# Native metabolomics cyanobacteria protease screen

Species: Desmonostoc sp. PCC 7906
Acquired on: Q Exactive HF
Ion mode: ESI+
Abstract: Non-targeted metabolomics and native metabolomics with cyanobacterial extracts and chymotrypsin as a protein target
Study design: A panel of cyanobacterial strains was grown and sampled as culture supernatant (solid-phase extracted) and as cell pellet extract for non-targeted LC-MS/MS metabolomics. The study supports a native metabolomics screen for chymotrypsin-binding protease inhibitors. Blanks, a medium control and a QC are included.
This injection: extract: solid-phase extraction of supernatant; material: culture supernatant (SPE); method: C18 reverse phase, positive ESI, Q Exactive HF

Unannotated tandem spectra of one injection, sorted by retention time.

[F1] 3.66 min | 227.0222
52.9388 272
55.9616 239
69.0705 482
86.0969 683
138.8276 329
154.8267 242
203.9378 255
216.8905 319
227.0213 999

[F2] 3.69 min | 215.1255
74.0970 128
83.0860 69
95.0497 91
97.1015 111
113.9633 43
125.0961 83
164.1100 42
215.1258 999

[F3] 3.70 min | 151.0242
67.0552 241
79.0545 255
81.0704 712
95.0860 445
105.0704 550
109.0652 765
109.1016 325
123.0805 506
123.1176 274
148.0956 221
151.0246 999

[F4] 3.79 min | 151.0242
67.0549 340
79.0549 231
81.0705 342
95.0858 450
105.0698 324
107.0862 260
109.0647 465
109.1014 310
123.0805 514
123.0911 248
128.0194 273
151.0240 999

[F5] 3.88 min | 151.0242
67.0550 277
80.9953 163
81.0703 322
95.0492 239
95.0857 403
105.0702 384
107.0862 240
109.0648 319
109.1015 298
128.0188 342
133.1006 227
151.0242 999

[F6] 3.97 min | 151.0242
67.0549 250
81.0704 489
95.0495 253
95.0861 551
105.0703 255
107.0858 211
109.0651 368
109.1015 325
123.0805 610
128.0196 348
151.0243 999

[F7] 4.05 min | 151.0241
53.0362 237
81.0704 633
95.0861 561
98.9259 256
105.0705 464
109.0653 604
109.1015 363
112.1432 237
120.8406 238
123.0803 595
151.0245 999

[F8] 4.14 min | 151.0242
67.0903 213
68.0999 217
81.0704 515
91.0546 202
95.0491 277
95.0856 508
105.0707 327
109.0651 579
109.1015 385
123.0807 405
128.0195 263
151.0244 999

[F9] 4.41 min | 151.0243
54.0468 309
67.0550 432
81.0705 353
95.0498 287
95.0861 570
105.0704 348
107.0857 376
109.0650 322
109.1016 655
117.9662 298
123.0807 497
128.0197 335
151.0248 999

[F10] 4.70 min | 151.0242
50.0727 254
67.0548 311
69.8995 252
81.0703 505
93.0700 413
95.0495 241
95.0858 685
100.0251 305
105.0698 243
107.0852 296
109.0652 747
109.1021 297
123.0446 253
123.0808 460
123.1171 301
128.0197 363
133.1013 316
151.0242 999

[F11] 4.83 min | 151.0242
67.0547 308
81.0705 646
84.9619 234
93.0703 299
95.0858 464
105.0704 354
107.0856 287
109.0649 684
123.0806 445
151.0244 999

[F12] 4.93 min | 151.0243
67.0548 314
69.0346 263
80.0257 248
81.0706 455
93.0704 269
95.0496 392
95.0860 630
105.0704 367
107.0857 429
109.0648 609
109.1012 431
117.9660 227
123.0811 473
128.0191 336
145.0829 224
151.0243 999

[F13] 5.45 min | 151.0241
67.0548 455
81.0706 854
93.0368 248
93.0704 437
95.0495 257
95.0861 758
105.0701 672
109.0652 494
109.1019 504
117.9645 257
123.0810 706
123.1167 523
128.0194 545
131.0860 788
133.0925 955
151.0245 999

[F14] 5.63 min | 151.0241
67.0549 376
81.0704 999
93.0700 868
95.0494 726
95.0857 627
105.0700 372
107.0856 551
109.0648 477
109.1014 682
123.0804 536
123.1164 590
133.1008 588
151.0240 751

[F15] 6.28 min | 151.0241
67.0550 591
81.0700 814
91.0545 397
93.0548 314
93.0702 778
95.0498 536
95.0858 999
105.0704 744
107.0859 828
109.0649 771
109.1012 800
123.0804 566
123.1170 303
128.0191 429
130.0183 265
133.1017 738
148.0234 318
151.0239 878

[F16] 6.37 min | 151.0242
67.0549 508
79.0550 270
81.0704 727
89.9046 265
93.0703 783
95.0501 331
95.0859 718
96.9294 281
105.0702 578
107.0863 493
109.0649 669
109.1015 460
123.0809 566
133.1021 435
151.0242 999

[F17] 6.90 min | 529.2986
58.0800 50
109.0002 54
224.2415 101
511.2860 125
529.2991 999

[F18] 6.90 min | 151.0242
67.0548 637
81.0704 762
93.0701 788
95.0497 480
95.0858 843
105.0701 999
107.0856 634
108.9367 254
109.0650 746
109.1013 799
123.0805 592
123.1169 449
128.0200 310
133.1012 848
151.0245 958

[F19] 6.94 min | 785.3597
79.9684 53
97.9111 67
216.8901 225
216.9160 178
234.8234 65
303.3240 113
471.0133 70
587.2589 153
755.3411 79
785.3587 999

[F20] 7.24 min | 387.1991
199.0579 130
211.1306 145
217.0686 174
385.4125 25
387.1970 999

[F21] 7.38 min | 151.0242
67.0553 326
81.0703 833
93.0705 400
95.0857 701
105.0701 945
107.0861 415
109.0649 463
109.1012 877
123.0804 549
123.1166 496
128.0192 378
133.1018 603
151.0242 999

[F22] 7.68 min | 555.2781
82.0582 58
93.0723 56
361.1982 83
379.2085 200
555.2775 999

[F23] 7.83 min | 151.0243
52.9897 351
67.0549 645
81.0705 976
93.0702 567
95.0497 422
95.0856 850
107.0862 372
109.0651 852
109.1016 829
109.9023 354
128.0193 502
151.0245 999

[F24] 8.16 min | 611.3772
74.0971 47
201.0788 37
217.0684 115
417.2984 400
611.3768 999

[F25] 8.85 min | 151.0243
57.0704 292
73.0575 288
81.0703 968
91.0542 332
93.0699 424
94.9561 278
95.0858 999
105.0701 673
107.0861 653
109.0651 713
109.1012 687
123.0805 431
128.0194 543
146.0298 366
151.0239 960

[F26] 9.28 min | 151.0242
67.0548 552
79.0551 231
81.0705 638
93.0704 309
95.0860 907
105.0701 380
107.0857 541
109.0653 732
109.1016 615
123.0806 560
128.0203 452
133.1012 493
151.0251 999

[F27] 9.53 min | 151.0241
67.0551 595
81.0704 661
93.0704 822
95.0862 771
100.0246 299
105.0703 636
107.0859 650
109.0654 568
109.1016 629
123.0807 402
123.1166 274
128.0195 446
133.1008 595
151.0245 999

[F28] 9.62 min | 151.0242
67.0547 388
81.0702 686
93.0707 330
95.0490 340
95.0859 999
100.0248 412
107.0859 710
109.0651 772
109.1014 594
123.0807 669
128.0191 454
151.0243 863

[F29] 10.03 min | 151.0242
51.9898 273
67.0549 333
81.0703 477
91.0826 255
93.0704 338
94.0781 270
95.0857 854
105.0703 326
107.0859 352
109.0650 485
109.1014 674
123.0809 471
128.0190 563
151.0243 999

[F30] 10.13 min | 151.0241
67.0548 454
81.0703 908
95.0861 857
100.0249 257
105.0706 422
109.0651 402
109.1017 345
123.0445 343
123.0810 352
123.1167 309
128.0193 519
129.9908 295
151.0243 999
